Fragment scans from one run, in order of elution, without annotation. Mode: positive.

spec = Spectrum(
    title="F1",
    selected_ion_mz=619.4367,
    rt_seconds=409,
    MZ=np.array([331.9500,393.9690,413.9718,415.9732,455.9797,475.9932,477.9915,540.0058,558.0162,619.4388]),
    abundance=np.array([10,21,14,12,14,16,39,100,25,62])
)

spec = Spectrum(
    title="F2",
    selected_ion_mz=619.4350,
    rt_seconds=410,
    MZ=np.array([351.9613,393.9676,413.9766,415.9726,455.9815,475.9898,477.9888,540.0043,558.0195,619.4387]),
    abundance=np.array([13,28,19,25,25,24,43,100,25,69])
)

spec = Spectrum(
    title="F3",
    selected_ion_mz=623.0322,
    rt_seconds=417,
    MZ=np.array([393.9684,413.9754,415.9704,455.9923,475.9958,477.9851,540.0062,541.0092,558.0187,623.0313]),
    abundance=np.array([25,17,17,19,21,33,100,15,39,94])
)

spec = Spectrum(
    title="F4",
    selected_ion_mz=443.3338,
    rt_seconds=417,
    MZ=np.array([140.0622,172.9445,192.0509,443.3322]),
    abundance=np.array([5,3,3,100])
)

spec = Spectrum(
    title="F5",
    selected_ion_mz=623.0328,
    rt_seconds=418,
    MZ=np.array([331.9542,393.9719,413.9719,415.9720,455.9846,475.9900,477.9848,540.0062,558.0179,623.0314]),
    abundance=np.array([13,20,14,16,21,24,48,100,30,74])
)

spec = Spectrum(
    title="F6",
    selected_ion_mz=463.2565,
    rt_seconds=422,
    MZ=np.array([105.0002,126.9412,314.2842,381.2814,382.2835,463.2543]),
    abundance=np.array([6,4,6,100,20,10])
)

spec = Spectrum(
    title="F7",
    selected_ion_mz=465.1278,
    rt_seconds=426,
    MZ=np.array([223.0626,224.0656,225.0417,226.0422,227.0391,283.0290,285.0115,299.0598,300.0618,301.0569]),
    abundance=np.array([45,11,100,24,20,8,15,92,26,20])
)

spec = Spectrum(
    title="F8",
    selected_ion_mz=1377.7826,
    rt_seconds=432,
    MZ=np.array([186.0803,204.0354,204.0851,205.0828,366.1413,367.1345,508.4610,528.1934,529.2106,670.5395]),
    abundance=np.array([16,13,100,12,80,13,40,10,9,12])
)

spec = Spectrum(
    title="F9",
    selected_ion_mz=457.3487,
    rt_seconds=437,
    MZ=np.array([135.0018,135.1168,147.1149,166.0596,179.0706,221.0228,275.1031,455.3139,457.3518]),
    abundance=np.array([16,4,4,5,4,5,5,5,100])
)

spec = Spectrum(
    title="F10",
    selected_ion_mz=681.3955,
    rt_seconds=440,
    MZ=np.array([138.0512,144.0620,168.0646,184.0785,186.0750,204.0854,264.2676,265.2708,366.1399,492.4847]),
    abundance=np.array([21,25,16,16,44,93,100,25,15,37])
)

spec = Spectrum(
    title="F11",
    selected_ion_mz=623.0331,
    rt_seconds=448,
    MZ=np.array([393.9662,413.9723,415.9742,455.9853,475.9934,477.9886,540.0045,541.0063,558.0111,623.0289]),
    abundance=np.array([32,15,19,26,27,47,99,13,33,100])
)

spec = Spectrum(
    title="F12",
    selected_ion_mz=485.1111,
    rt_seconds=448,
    MZ=np.array([101.0616,146.0843,209.0405,228.2275,236.9516,310.3182,319.0735,406.1888,425.3190,485.1096]),
    abundance=np.array([20,17,18,30,16,17,17,16,44,100])
)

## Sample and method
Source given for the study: animalia
MS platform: maXis
Preparation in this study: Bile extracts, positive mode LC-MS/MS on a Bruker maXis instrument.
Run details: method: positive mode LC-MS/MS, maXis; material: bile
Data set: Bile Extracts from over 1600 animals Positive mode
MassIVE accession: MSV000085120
